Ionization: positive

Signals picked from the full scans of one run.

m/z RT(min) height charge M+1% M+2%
241.886 12.10 2.8e1 - - -
445.312 12.10 2.4e1 - - -
349.298 12.10 1.9e1 - - -
161.096 12.10 8.1e0 - - -
433.239 12.10 7.1e0 - - -
102.506 12.10 5.1e0 - - -
454.300 12.12 1.1e1 - - -
142.968 12.12 6.1e0 - - -
528.403 12.13 1.7e1 - - -
441.359 12.13 1.0e1 - - -
142.991 12.13 1.0e1 - - -
485.379 12.13 8.1e0 - - -
186.965 12.13 4.5e1 - - -
454.367 12.13 3.0e1 - - -
327.255 12.13 1.5e1 - - -
579.293 12.13 1.1e1 - - -
112.958 12.13 1.1e1 - - -
114.015 12.14 5.8e0 - - -
401.295 12.15 4.2e1 - - -
528.414 12.15 1.8e1 - - -
512.409 12.15 5.1e0 - - -
271.901 12.15 3.0e0 - - -
113.524 12.16 4.1e0 - - -
128.955 12.17 2.6e1 - - -
522.359 12.18 1.4e1 - - -
497.339 12.19 2.6e1 - - -
484.392 12.19 2.5e1 - - -
402.298 12.19 1.1e1 - - -
195.995 12.19 9.1e0 - - -
199.990 12.19 7.1e0 - - -
425.367 12.19 6.1e0 - - -
184.988 12.19 4.5e1 - - -
113.018 12.19 1.8e1 - - -
178.985 12.19 1.2e1 - - -
158.005 12.20 1.3e1 - - -
185.982 12.20 5.1e0 - - -
182.967 12.21 4.0e1 - - -
379.308 12.21 2.4e1 - - -
380.334 12.22 3.0e1 - - -
143.962 12.23 3.9e1 - - -
381.354 12.23 8.1e0 - - -
102.033 12.23 5.1e0 - - -
108.022 12.23 5.1e0 - - -
165.986 12.24 1.5e1 - - -
498.406 12.24 1.1e1 - - -
161.975 12.24 6.1e0 - - -
102.124 12.24 4.1e0 - - -
146.981 12.24 4.1e0 - - -
110.521 12.24 7.1e0 - - -
114.013 12.24 6.1e0 - - -
176.981 12.24 4.1e0 - - -
145.955 12.25 1.3e1 - - -
154.985 12.26 2.1e1 - - -
239.888 12.26 4.1e0 - - -
102.507 12.27 5.1e0 - - -
142.986 12.28 1.2e1 - - -
242.896 12.28 7.1e0 - - -
109.020 12.28 5.1e0 - - -
112.520 12.30 2.6e1 - - -
140.998 12.30 2.7e1 - - -
244.880 12.30 5.1e0 - - -
277.185 12.31 2.5e1 - - -
145.960 12.31 1.7e1 - - -
153.954 12.32 8.1e0 - - -
100.959 12.32 7.1e0 - - -
109.519 12.32 4.1e0 - - -
113.966 12.34 4.3e1 - - -
110.957 12.34 4.1e0 - - -
141.958 12.35 3.8e1 - - -
137.967 12.35 1.3e1 - - -
108.961 12.35 4.1e0 - - -
111.978 12.35 1.1e1 - - -
244.898 12.36 6.1e0 - - -
284.915 12.37 1.0e1 - - -
143.963 12.38 4.1e1 - - -
113.015 12.39 2.0e1 - - -
223.988 12.39 1.7e1 - - -
143.959 12.40 4.0e1 - - -
182.971 12.40 3.3e1 - - -
415.297 12.40 1.1e1 - - -
102.129 12.40 6.1e0 - - -
117.962 12.41 1.2e1 - - -
644.484 12.41 4.1e0 - - -
241.886 12.41 2.9e1 - - -
156.990 12.41 1.5e1 - - -
100.012 12.41 1.5e1 - - -
140.995 12.42 2.7e1 - - -
144.984 12.42 1.1e1 - - -
513.420 12.42 4.1e0 - - -
225.009 12.42 4.1e0 - - -
522.354 12.43 1.4e1 - - -
149.956 12.43 9.1e0 - - -
142.996 12.44 1.1e1 - - -
389.136 12.44 7.1e0 - - -
102.513 12.45 5.5e0 - - -
161.972 12.45 5.4e0 - - -
101.008 12.46 6.1e0 - - -
399.833 12.46 4.1e0 - - -
420.164 12.46 4.1e0 - - -
313.900 12.46 9.7e0 - - -
